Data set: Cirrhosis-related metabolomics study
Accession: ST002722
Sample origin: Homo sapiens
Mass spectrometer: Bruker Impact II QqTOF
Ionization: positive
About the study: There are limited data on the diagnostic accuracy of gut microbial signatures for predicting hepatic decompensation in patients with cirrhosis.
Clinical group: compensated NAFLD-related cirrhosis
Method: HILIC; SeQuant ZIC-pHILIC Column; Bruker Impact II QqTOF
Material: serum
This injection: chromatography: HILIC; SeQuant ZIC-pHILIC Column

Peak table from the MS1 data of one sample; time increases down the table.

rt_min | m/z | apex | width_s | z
2.42 | 810.562 | 2.1e3 | 24 | -
2.42 | 719.252 | 2.0e3 | 21 | 2
2.42 | 734.259 | 1.8e3 | 42 | -
2.42 | 723.005 | 1.7e3 | 28 | -
2.42 | 748.768 | 1.6e3 | 21 | -
2.47 | 446.294 | 2.2e3 | 30 | -
2.47 | 475.292 | 2.1e3 | 21 | -
2.47 | 755.777 | 2.1e3 | 30 | -
2.47 | 361.185 | 2.0e3 | 12 | -
2.47 | 766.783 | 2.0e3 | 33 | -
2.47 | 147.102 | 1.9e3 | 18 | -
2.47 | 736.468 | 1.8e3 | 18 | -
2.47 | 774.291 | 1.7e3 | 36 | -
2.47 | 698.473 | 1.6e3 | 18 | -
2.47 | 179.107 | 1.6e3 | 18 | -
2.47 | 738.015 | 1.5e3 | 30 | -
2.52 | 803.554 | 2.4e3 | 37 | -
2.52 | 489.310 | 2.3e3 | 21 | -
2.52 | 101.060 | 2.1e3 | 15 | -
2.52 | 652.413 | 1.9e3 | 15 | -
2.52 | 878.576 | 1.7e3 | 51 | -
2.52 | 724.907 | 1.4e3 | 57 | -
2.52 | 799.804 | 1.4e3 | 27 | -
2.52 | 708.994 | 1.3e3 | 15 | -
2.57 | 172.134 | 2.3e3 | 21 | -
2.57 | 634.402 | 2.0e3 | 15 | -
2.57 | 749.515 | 1.6e3 | 39 | -
2.57 | 704.692 | 1.1e3 | 51 | -
2.62 | 137.097 | 2.3e3 | 31 | -
2.62 | 146.064 | 2.2e3 | 12 | -
2.62 | 532.335 | 2.0e3 | 12 | -
2.62 | 597.365 | 1.7e3 | 45 | -
2.62 | 706.488 | 1.5e3 | 27 | -
2.62 | 165.091 | 1.5e3 | 15 | -
2.67 | 401.217 | 2.3e3 | 18 | -
2.67 | 251.149 | 1.7e3 | 15 | -
2.67 | 687.478 | 1.5e3 | 42 | -
2.72 | 315.134 | 2.3e3 | 66 | -
2.72 | 386.239 | 2.3e3 | 15 | -
2.72 | 387.201 | 1.9e3 | 15 | -
2.72 | 139.112 | 1.5e3 | 12 | -
2.72 | 713.497 | 1.3e3 | 83 | -
2.72 | 119.086 | 1.2e3 | 27 | -
2.72 | 778.291 | 1.0e3 | 27 | -
2.72 | 753.521 | 9.3e2 | 68 | -
2.77 | 97.065 | 1.9e3 | 18 | -
2.77 | 343.213 | 1.6e3 | 15 | -
2.77 | 669.465 | 1.3e3 | 50 | -
2.77 | 217.107 | 1.1e3 | 24 | -
2.77 | 750.926 | 9.9e2 | 24 | -
2.77 | 684.080 | 9.5e2 | 59 | -
2.77 | 719.306 | 9.4e2 | 18 | -
2.77 | 835.832 | 8.0e2 | 27 | -
2.82 | 79.054 | 1.7e3 | 18 | -
2.82 | 81.070 | 1.3e3 | 35 | -
2.82 | 695.686 | 8.6e2 | 29 | -
2.82 | 750.520 | 7.1e2 | 23 | -
2.87 | 253.144 | 2.3e3 | 33 | -
2.87 | 135.102 | 1.7e3 | 24 | -
2.87 | 692.485 | 1.3e3 | 50 | -
2.87 | 716.302 | 1.0e3 | 24 | -
2.87 | 687.282 | 8.7e2 | 18 | -
2.87 | 698.891 | 8.6e2 | 35 | -
2.87 | 690.086 | 7.9e2 | 18 | -
2.87 | 817.815 | 7.2e2 | 29 | -
2.87 | 669.671 | 6.6e2 | 23 | -
2.92 | 306.191 | 2.0e3 | 15 | -
2.92 | 185.117 | 1.3e3 | 23 | -
2.92 | 167.071 | 1.2e3 | 38 | -
2.92 | 747.926 | 9.5e2 | 21 | -
2.92 | 760.131 | 9.2e2 | 26 | -
2.92 | 771.737 | 8.7e2 | 18 | -
2.92 | 753.019 | 8.0e2 | 38 | -
2.92 | 707.298 | 7.9e2 | 38 | -
2.97 | 421.154 | 1.7e3 | 26 | -
2.97 | 107.071 | 1.3e3 | 12 | -
2.97 | 792.053 | 9.7e2 | 26 | -
2.97 | 441.248 | 9.7e2 | 26 | -
2.97 | 777.746 | 7.9e2 | 29 | -
3.02 | 459.260 | 2.0e3 | 45 | -
3.02 | 649.251 | 1.5e3 | 53 | 1
3.02 | 759.931 | 9.5e2 | 38 | -
3.02 | 608.132 | 9.5e2 | 47 | -
3.02 | 140.107 | 9.2e2 | 12 | -
3.02 | 839.578 | 9.2e2 | 38 | 2
3.02 | 813.565 | 7.5e2 | 18 | -
3.02 | 757.124 | 7.3e2 | 23 | -
3.07 | 111.044 | 1.7e3 | 18 | -
3.07 | 109.065 | 1.6e3 | 26 | -
3.07 | 257.139 | 1.4e3 | 44 | -
3.07 | 301.118 | 1.3e3 | 29 | -
3.07 | 117.102 | 1.1e3 | 14 | -
3.07 | 684.478 | 1.0e3 | 61 | -
3.07 | 748.122 | 9.7e2 | 53 | -
3.07 | 696.082 | 8.1e2 | 23 | -
3.07 | 711.995 | 7.9e2 | 17 | -
3.12 | 209.118 | 1.2e3 | 23 | -
3.12 | 730.914 | 1.1e3 | 29 | -
3.12 | 716.103 | 1.0e3 | 44 | -
3.12 | 704.294 | 8.0e2 | 17 | -
